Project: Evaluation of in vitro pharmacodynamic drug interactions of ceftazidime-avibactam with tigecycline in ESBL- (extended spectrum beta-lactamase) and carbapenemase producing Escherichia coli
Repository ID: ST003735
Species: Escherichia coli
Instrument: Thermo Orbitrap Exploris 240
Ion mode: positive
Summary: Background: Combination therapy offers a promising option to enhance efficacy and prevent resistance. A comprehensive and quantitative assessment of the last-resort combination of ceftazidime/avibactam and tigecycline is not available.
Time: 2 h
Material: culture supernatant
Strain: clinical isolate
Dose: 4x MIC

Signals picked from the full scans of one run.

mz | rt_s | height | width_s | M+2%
120.0806 | 577 | 1.8e6 | 56 | -
506.2966 | 577 | 1.2e6 | 20 | -
303.1295 | 577 | 1.1e6 | 7 | -
721.3137 | 577 | 6.0e5 | 12 | -
652.2927 | 577 | 5.4e5 | 7 | -
543.2764 | 577 | 9.5e5 | 9 | -
387.1870 | 578 | 5.5e5 | 8 | -
265.0850 | 579 | 1.2e6 | 7 | -
758.3428 | 579 | 6.3e5 | 11 | -
301.0824 | 580 | 1.4e6 | 10 | -
148.0602 | 580 | 6.8e5 | 11 | -
239.1024 | 581 | 2.6e6 | 7 | -
355.1972 | 581 | 2.3e6 | 11 | -
488.2345 | 581 | 1.2e6 | 8 | -
416.2136 | 581 | 1.1e6 | 12 | -
536.2372 | 581 | 6.0e5 | 6 | -
656.3236 | 582 | 8.5e5 | 10 | -
380.1482 | 582 | 6.8e5 | 9 | -
244.1653 | 583 | 1.9e6 | 14 | -
289.1503 | 583 | 7.7e5 | 9 | -
227.1388 | 583 | 7.4e5 | 15 | -
416.2863 | 583 | 6.7e5 | 10 | -
318.1656 | 584 | 2.9e6 | 16 | -
241.1181 | 584 | 1.3e6 | 6 | -
575.3026 | 584 | 1.0e6 | 5 | -
501.3137 | 584 | 9.6e5 | 10 | -
704.3923 | 584 | 5.8e5 | 10 | -
272.1715 | 584 | 5.3e5 | 6 | -
104.0705 | 585 | 5.4e6 | 10 | -
267.1085 | 585 | 1.4e6 | 7 | -
259.1419 | 585 | 1.3e6 | 6 | -
560.3035 | 585 | 5.9e5 | 6 | -
328.1976 | 586 | 2.0e6 | 7 | -
203.1137 | 586 | 1.8e6 | 6 | -
206.1022 | 587 | 1.3e6 | 7 | -
344.1813 | 587 | 8.3e5 | 7 | -
342.1656 | 587 | 7.7e5 | 10 | -
430.1928 | 587 | 7.4e5 | 8 | -
357.1877 | 588 | 2.4e6 | 6 | -
331.1721 | 588 | 1.9e6 | 7 | -
427.1817 | 588 | 9.5e5 | 7 | -
311.1347 | 588 | 9.0e5 | 6 | -
301.1503 | 588 | 6.8e5 | 8 | -
192.0865 | 588 | 6.2e5 | 13 | -
630.3079 | 588 | 5.8e5 | 6 | -
485.2348 | 588 | 5.4e5 | 7 | -
392.1900 | 588 | 5.3e5 | 8 | -
86.0963 | 589 | 6.4e6 | 65 | -
70.0650 | 589 | 5.6e6 | 69 | -
269.1506 | 589 | 1.3e6 | 17 | -
243.1450 | 589 | 9.2e5 | 7 | -
288.2027 | 589 | 3.2e6 | 9 | -
536.3184 | 589 | 1.7e6 | 9 | -
303.1659 | 589 | 1.6e6 | 8 | -
274.1395 | 589 | 9.5e5 | 9 | -
404.1925 | 589 | 5.5e5 | 9 | -
90.0548 | 590 | 4.7e6 | 11 | -
287.1710 | 590 | 3.9e6 | 12 | -
511.2504 | 590 | 3.5e6 | 32 | -
246.1446 | 590 | 2.6e6 | 9 | -
203.1024 | 590 | 2.3e6 | 8 | -
298.1870 | 590 | 2.1e6 | 12 | -
626.3129 | 590 | 1.3e6 | 14 | -
304.1499 | 590 | 1.3e6 | 7 | -
598.3184 | 590 | 1.2e6 | 8 | -
617.3605 | 590 | 9.0e5 | 8 | -
616.2926 | 591 | 1.5e6 | 8 | -
129.0657 | 591 | 5.9e5 | 9 | -
465.2008 | 592 | 2.4e6 | 8 | -
104.0705 | 593 | 5.5e6 | 11 | -
150.0581 | 593 | 4.5e6 | 24 | -
265.0851 | 593 | 3.2e6 | 7 | 4
275.1234 | 593 | 1.0e6 | 9 | -
473.1874 | 593 | 6.3e5 | 14 | -
76.0392 | 594 | 4.0e6 | 8 | -
370.1581 | 594 | 1.3e6 | 7 | -
274.1758 | 594 | 1.3e6 | 17 | -
186.6251 | 594 | 6.3e5 | 4 | -
410.1917 | 594 | 5.9e5 | 8 | -
376.1711 | 595 | 3.3e6 | 8 | -
287.1478 | 596 | 1.2e6 | 8 | -
233.1130 | 597 | 3.6e6 | 10 | -
269.1515 | 597 | 1.4e6 | 8 | -
175.1075 | 597 | 9.8e5 | 30 | -
274.1869 | 597 | 7.7e5 | 9 | -
390.1867 | 598 | 3.4e6 | 8 | -
483.2556 | 598 | 2.1e6 | 8 | -
437.2504 | 598 | 1.0e6 | 10 | -
186.1236 | 599 | 3.8e6 | 10 | -
161.0919 | 599 | 2.3e6 | 11 | -
408.1762 | 599 | 2.2e6 | 7 | -
468.2084 | 599 | 1.6e6 | 7 | -
269.1680 | 599 | 1.4e6 | 6 | -
488.3074 | 599 | 9.7e5 | 7 | -
423.2598 | 600 | 5.9e6 | 14 | 3
170.0922 | 600 | 1.6e6 | 19 | -
122.0828 | 600 | 1.2e6 | 4 | -
512.2542 | 600 | 9.8e5 | 29 | -
260.1967 | 600 | 9.4e5 | 26 | -
594.2976 | 600 | 6.2e5 | 9 | -
90.0548 | 602 | 4.2e6 | 6 | -
533.2323 | 602 | 5.9e5 | 21 | -
72.0806 | 602 | 5.4e6 | 39 | -
150.0581 | 602 | 4.6e6 | 7 | -
284.1713 | 602 | 1.7e6 | 9 | 13
258.1560 | 602 | 6.6e5 | 9 | -
493.2499 | 603 | 4.5e6 | 6 | 5
269.1105 | 603 | 3.4e6 | 7 | -
148.0603 | 603 | 3.1e6 | 6 | -
248.1259 | 603 | 1.3e6 | 6 | -
72.0794 | 603 | 1.1e6 | 8 | -
515.2321 | 603 | 7.0e5 | 6 | -
446.2968 | 604 | 3.0e6 | 10 | -
318.1655 | 604 | 1.1e6 | 9 | -
580.2814 | 604 | 1.1e6 | 6 | 82
285.0842 | 604 | 7.2e5 | 7 | -
624.2974 | 604 | 6.8e5 | 14 | -
356.1423 | 604 | 5.7e5 | 6 | -
334.1605 | 605 | 3.6e6 | 7 | -
291.0972 | 605 | 1.9e6 | 10 | -
130.0497 | 605 | 6.3e5 | 18 | -
269.1131 | 606 | 2.8e6 | 6 | -
475.2393 | 606 | 2.5e6 | 17 | -
190.1184 | 606 | 1.9e6 | 7 | -
244.1655 | 607 | 7.0e5 | 8 | -
751.3718 | 609 | 1.1e6 | 9 | 16
414.2091 | 609 | 1.0e6 | 7 | -
304.1499 | 609 | 6.1e5 | 9 | -
398.1689 | 609 | 5.3e5 | 7 | -
90.0548 | 610 | 4.5e6 | 8 | -
150.0581 | 610 | 4.0e6 | 5 | -
388.1347 | 610 | 9.7e5 | 5 | -
74.0599 | 610 | 8.9e5 | 57 | -
358.2464 | 610 | 7.2e5 | 9 | -
458.2968 | 610 | 6.9e5 | 11 | -
106.0497 | 611 | 1.7e6 | 9 | -
179.1283 | 611 | 1.7e6 | 9 | -
133.1051 | 611 | 1.0e6 | 105 | -
110.0568 | 611 | 7.2e5 | 7 | -
587.2597 | 612 | 1.7e6 | 6 | -
410.1554 | 612 | 7.7e5 | 6 | -
60.0443 | 612 | 5.7e5 | 13 | -
104.0704 | 613 | 4.1e6 | 7 | -
191.1024 | 613 | 2.6e6 | 10 | -
345.2493 | 613 | 1.9e6 | 11 | -
457.2400 | 613 | 1.7e6 | 11 | -
76.0392 | 613 | 1.1e6 | 35 | -
561.7979 | 613 | 9.1e5 | 10 | -
150.0582 | 613 | 3.9e6 | 8 | -
270.1809 | 613 | 3.2e6 | 10 | -
112.0868 | 613 | 6.4e5 | 20 | -
590.2536 | 613 | 5.4e5 | 14 | -
346.0543 | 614 | 1.0e6 | 6 | -
513.3135 | 614 | 6.1e5 | 8 | -
568.2718 | 615 | 3.4e6 | 18 | -
269.1728 | 615 | 7.7e5 | 14 | -
608.2662 | 615 | 6.0e5 | 8 | -
90.0548 | 616 | 3.8e6 | 8 | -
390.1867 | 616 | 2.6e6 | 6 | -
291.1424 | 616 | 2.2e6 | 15 | -
110.0712 | 616 | 6.9e5 | 14 | -
484.2029 | 616 | 5.4e5 | 7 | -
272.1350 | 617 | 3.8e6 | 7 | -
270.1576 | 617 | 3.3e6 | 14 | -
67.2906 | 617 | 5.6e5 | 15 | -
251.1500 | 618 | 3.4e6 | 40 | -
156.0766 | 618 | 2.7e6 | 15 | 7
331.1608 | 618 | 7.8e5 | 8 | -
412.1839 | 618 | 7.2e5 | 11 | -
228.4166 | 618 | 5.8e5 | 18 | -
269.1679 | 619 | 2.2e6 | 14 | -
555.2288 | 619 | 1.3e6 | 6 | -
356.1426 | 619 | 8.3e5 | 8 | -
269.1017 | 619 | 5.9e5 | 10 | -
110.0712 | 619 | 5.8e5 | 6 | -
329.1816 | 619 | 5.7e5 | 17 | -
513.2661 | 619 | 5.3e5 | 7 | -
104.0705 | 620 | 3.7e6 | 11 | -
516.3133 | 620 | 1.8e6 | 7 | -
515.2817 | 620 | 1.5e6 | 7 | -
267.0949 | 620 | 1.4e6 | 8 | -
61.2787 | 620 | 6.1e5 | 5 | -
568.2601 | 620 | 5.7e5 | 6 | -
72.0806 | 621 | 3.8e6 | 8 | -
502.2502 | 621 | 3.7e6 | 6 | -
578.2660 | 621 | 2.8e6 | 6 | -
489.2186 | 621 | 2.8e6 | 6 | -
246.1099 | 621 | 2.2e6 | 7 | -
70.0638 | 621 | 1.6e6 | 7 | -
591.2974 | 621 | 1.2e6 | 6 | -
343.1721 | 621 | 5.4e5 | 10 | -
536.3073 | 622 | 1.1e6 | 8 | -
755.3553 | 622 | 1.0e6 | 11 | -
460.3125 | 623 | 6.7e6 | 10 | 4
90.0548 | 623 | 3.3e6 | 7 | -
120.0806 | 624 | 1.7e6 | 17 | -
420.1851 | 624 | 5.4e5 | 14 | -
256.1654 | 625 | 2.8e6 | 7 | -
525.3389 | 625 | 2.3e6 | 27 | -
475.2394 | 625 | 1.8e6 | 6 | -
318.1657 | 625 | 1.0e6 | 6 | -
604.2815 | 625 | 8.3e5 | 12 | -
409.2554 | 625 | 6.6e5 | 7 | -
199.0824 | 625 | 6.6e5 | 7 | -
411.2348 | 625 | 5.8e5 | 9 | -
323.1842 | 626 | 1.7e6 | 6 | -
428.2865 | 626 | 9.4e5 | 20 | -
428.2104 | 626 | 7.4e5 | 8 | -
361.1716 | 626 | 7.2e5 | 7 | -
365.2182 | 626 | 5.7e5 | 7 | -
474.2190 | 626 | 5.7e5 | 8 | -
227.6548 | 626 | 1.4e6 | 13 | -
244.1291 | 627 | 4.0e6 | 7 | -
258.1559 | 627 | 1.1e6 | 7 | -
372.1876 | 628 | 1.1e6 | 8 | -
147.0762 | 628 | 1.0e6 | 3 | -
168.0766 | 629 | 4.6e6 | 7 | -
384.1876 | 629 | 3.1e6 | 8 | -
586.2825 | 629 | 2.9e6 | 10 | 7
227.1025 | 629 | 2.5e6 | 20 | -
460.2332 | 629 | 8.9e5 | 8 | -
608.2644 | 629 | 6.3e5 | 9 | -
506.2241 | 629 | 5.7e5 | 9 | -
118.0861 | 630 | 5.5e6 | 9 | -
104.0705 | 630 | 3.9e6 | 29 | -
72.0807 | 630 | 3.8e6 | 11 | -
229.1294 | 630 | 1.9e6 | 7 | -
244.1654 | 630 | 8.2e5 | 7 | -
485.2351 | 630 | 7.0e5 | 13 | -
467.2610 | 631 | 1.4e6 | 8 | -
230.1498 | 631 | 1.0e6 | 7 | -
311.1236 | 632 | 2.1e6 | 7 | -
293.1130 | 632 | 1.4e6 | 6 | -
230.1135 | 632 | 7.1e5 | 7 | -
275.1349 | 632 | 6.6e5 | 6 | -
346.1606 | 632 | 6.0e5 | 6 | -
520.2763 | 633 | 9.9e5 | 13 | -
118.0861 | 634 | 5.5e6 | 7 | -
147.0763 | 634 | 3.6e6 | 8 | -
237.0903 | 634 | 1.5e6 | 19 | -
458.2971 | 634 | 9.0e5 | 9 | -
556.2721 | 634 | 9.0e5 | 11 | -
582.3151 | 634 | 6.5e5 | 13 | -
90.0548 | 635 | 3.9e6 | 19 | -
359.2651 | 635 | 9.5e5 | 11 | -
511.3235 | 635 | 8.1e5 | 10 | -
414.1981 | 636 | 9.0e5 | 10 | -
72.0807 | 637 | 4.1e6 | 11 | -
562.2712 | 637 | 9.1e5 | 7 | -
340.1977 | 638 | 1.4e6 | 4 | -
581.8138 | 638 | 1.1e6 | 12 | -
460.3129 | 638 | 7.3e5 | 4 | -
120.0806 | 639 | 1.6e6 | 6 | -
290.2091 | 639 | 1.1e6 | 5 | -
542.2563 | 639 | 5.9e5 | 11 | -
345.2242 | 639 | 1.5e6 | 11 | -
323.1842 | 640 | 1.7e6 | 10 | -
288.2164 | 641 | 8.3e5 | 23 | -
289.2000 | 642 | 5.1e6 | 24 | -
310.1846 | 642 | 7.2e5 | 14 | -
118.0861 | 643 | 5.2e6 | 23 | -
70.0638 | 643 | 1.4e6 | 13 | -
609.3822 | 643 | 7.7e5 | 7 | -
612.2983 | 643 | 6.6e5 | 23 | -
72.0512 | 643 | 6.5e5 | 23 | -
271.1765 | 643 | 5.4e5 | 11 | -
575.3982 | 644 | 1.5e6 | 8 | -
189.0869 | 644 | 1.3e6 | 8 | -
272.1351 | 644 | 8.7e5 | 7 | -
322.1995 | 644 | 6.7e5 | 9 | -
322.1972 | 644 | 6.3e5 | 8 | -
176.1029 | 645 | 4.8e6 | 7 | -
159.0763 | 645 | 3.6e6 | 6 | -
288.2111 | 645 | 2.2e6 | 10 | 77
362.1556 | 645 | 8.1e5 | 7 | -
203.1501 | 646 | 2.1e6 | 10 | -
376.1712 | 646 | 7.7e5 | 11 | -
260.1870 | 646 | 6.9e5 | 7 | -
84.0806 | 646 | 6.0e5 | 7 | -
72.0807 | 647 | 3.6e6 | 7 | -
115.0864 | 647 | 6.4e5 | 106 | -
86.0963 | 648 | 5.9e6 | 4 | -
90.0548 | 648 | 3.4e6 | 19 | -
603.3341 | 648 | 3.1e6 | 7 | 10
120.0807 | 648 | 1.7e6 | 15 | -
519.3860 | 649 | 9.0e5 | 7 | -
467.2610 | 649 | 8.8e5 | 7 | -
274.1873 | 650 | 4.4e6 | 10 | -
372.2368 | 650 | 9.4e5 | 7 | -
428.2613 | 651 | 1.8e6 | 6 | -
175.1188 | 651 | 6.1e5 | 18 | -
330.1769 | 651 | 1.6e6 | 6 | -
744.3510 | 651 | 6.7e5 | 7 | -
457.2401 | 652 | 4.8e6 | 6 | -
288.1204 | 652 | 1.5e6 | 17 | -
403.2296 | 652 | 1.5e6 | 6 | -
414.1980 | 652 | 1.2e6 | 8 | -
359.2398 | 652 | 7.1e5 | 6 | -
86.0963 | 653 | 4.9e6 | 14 | -
346.1830 | 653 | 2.4e6 | 5 | -
290.1345 | 653 | 5.5e5 | 6 | -
267.1007 | 654 | 4.2e6 | 7 | 4
343.1722 | 654 | 2.0e6 | 7 | -
556.3195 | 654 | 1.7e6 | 8 | -
148.0564 | 655 | 4.1e6 | 5 | -
148.0633 | 655 | 2.6e6 | 8 | -
148.0653 | 655 | 1.6e6 | 8 | -
148.0845 | 655 | 1.3e6 | 5 | -
290.2095 | 655 | 1.2e6 | 6 | -
148.0352 | 655 | 1.2e6 | 8 | -
297.1077 | 655 | 1.1e6 | 7 | -
131.0530 | 656 | 6.1e6 | 8 | -
218.1246 | 656 | 4.1e6 | 8 | -
131.0337 | 656 | 1.8e6 | 7 | -
85.0283 | 656 | 1.2e6 | 7 | -
495.0777 | 656 | 8.1e5 | 8 | -
228.4163 | 656 | 6.7e5 | 12 | -
476.2821 | 657 | 1.8e6 | 7 | -
153.0770 | 657 | 1.5e6 | 7 | -
451.2660 | 657 | 5.5e5 | 11 | -
288.1942 | 658 | 1.6e6 | 12 | -
149.0573 | 658 | 1.5e6 | 8 | -
120.0806 | 658 | 1.3e6 | 5 | -
230.1496 | 658 | 6.2e5 | 6 | -
70.0650 | 659 | 3.1e6 | 7 | -
129.1021 | 659 | 1.9e6 | 7 | -
299.1000 | 659 | 1.2e6 | 18 | -
148.0850 | 659 | 1.1e6 | 6 | -
295.1781 | 659 | 6.3e5 | 15 | -
277.1545 | 659 | 6.2e5 | 7 | -
243.1702 | 660 | 5.5e6 | 6 | -
261.1939 | 660 | 3.6e6 | 6 | -
84.0791 | 660 | 1.8e6 | 6 | -
519.3860 | 660 | 1.7e6 | 5 | -
244.1290 | 660 | 1.4e6 | 6 | -
84.0801 | 660 | 9.2e5 | 5 | -
65.0496 | 660 | 8.2e5 | 6 | -
84.0807 | 661 | 1.2e6 | 7 | -
502.2978 | 661 | 8.5e5 | 10 | -
282.1786 | 661 | 8.5e5 | 6 | -
289.1127 | 661 | 7.1e5 | 15 | -
177.0869 | 662 | 1.6e6 | 6 | -
361.7007 | 662 | 9.5e5 | 11 | -
748.3724 | 662 | 8.0e5 | 6 | -
528.3135 | 663 | 6.4e6 | 6 | 4
499.2983 | 663 | 4.3e6 | 6 | 4
120.0654 | 663 | 1.7e6 | 225 | -
376.1712 | 663 | 1.7e6 | 7 | -
488.3074 | 663 | 1.6e6 | 7 | -
456.2085 | 663 | 1.1e6 | 16 | -
246.1812 | 663 | 1.0e6 | 6 | -
514.2979 | 663 | 9.9e5 | 9 | -
217.1545 | 663 | 7.4e5 | 55 | -
546.2403 | 663 | 6.4e5 | 6 | -
409.2444 | 664 | 6.5e6 | 7 | 3
72.0807 | 664 | 3.7e6 | 6 | -
415.1933 | 664 | 1.8e6 | 6 | -
612.3457 | 664 | 1.0e6 | 8 | -
442.2293 | 664 | 6.8e5 | 6 | -
343.2338 | 665 | 2.4e6 | 30 | -
260.1605 | 665 | 2.3e6 | 7 | -
610.2821 | 665 | 1.5e6 | 28 | -
584.2667 | 665 | 8.6e5 | 8 | -
201.0869 | 665 | 6.9e5 | 6 | -
458.2970 | 665 | 2.6e6 | 7 | -
343.1610 | 665 | 2.1e6 | 18 | -
362.1557 | 665 | 1.4e6 | 6 | -
440.2376 | 665 | 1.2e6 | 8 | -
203.1389 | 665 | 1.2e6 | 10 | -
485.3079 | 665 | 1.2e6 | 7 | -
737.3568 | 665 | 8.6e5 | 8 | -
331.2338 | 666 | 4.8e6 | 7 | -
302.1708 | 666 | 4.1e6 | 8 | -
354.1150 | 666 | 2.1e6 | 8 | 12
189.0869 | 666 | 7.3e5 | 6 | -
319.1399 | 667 | 4.9e6 | 10 | -
150.0581 | 667 | 3.6e6 | 20 | -
446.2430 | 667 | 1.8e6 | 9 | 9
120.0806 | 667 | 1.6e6 | 66 | -
529.3339 | 667 | 5.5e5 | 13 | -
446.7353 | 668 | 3.3e6 | 10 | -
618.3239 | 668 | 3.1e6 | 12 | 6
499.2509 | 668 | 1.4e6 | 8 | -
324.1188 | 668 | 1.1e6 | 7 | -
568.2719 | 668 | 9.5e5 | 16 | -
74.0599 | 668 | 8.3e5 | 20 | -
423.2601 | 668 | 7.3e5 | 8 | -
231.0974 | 668 | 5.4e5 | 17 | -
180.0866 | 668 | 5.4e5 | 9 | -
412.1714 | 669 | 5.4e6 | 6 | 3
90.0549 | 669 | 2.9e6 | 6 | -
390.2115 | 669 | 1.8e6 | 12 | -
543.2404 | 669 | 8.8e5 | 11 | -
354.1771 | 669 | 8.3e5 | 7 | -
190.1186 | 670 | 2.9e6 | 7 | -
389.2393 | 670 | 1.6e6 | 8 | -
173.0920 | 670 | 7.4e5 | 8 | -
473.2826 | 670 | 6.0e5 | 8 | -
201.9838 | 670 | 6.0e5 | 6 | -
368.1468 | 670 | 5.7e5 | 11 | -
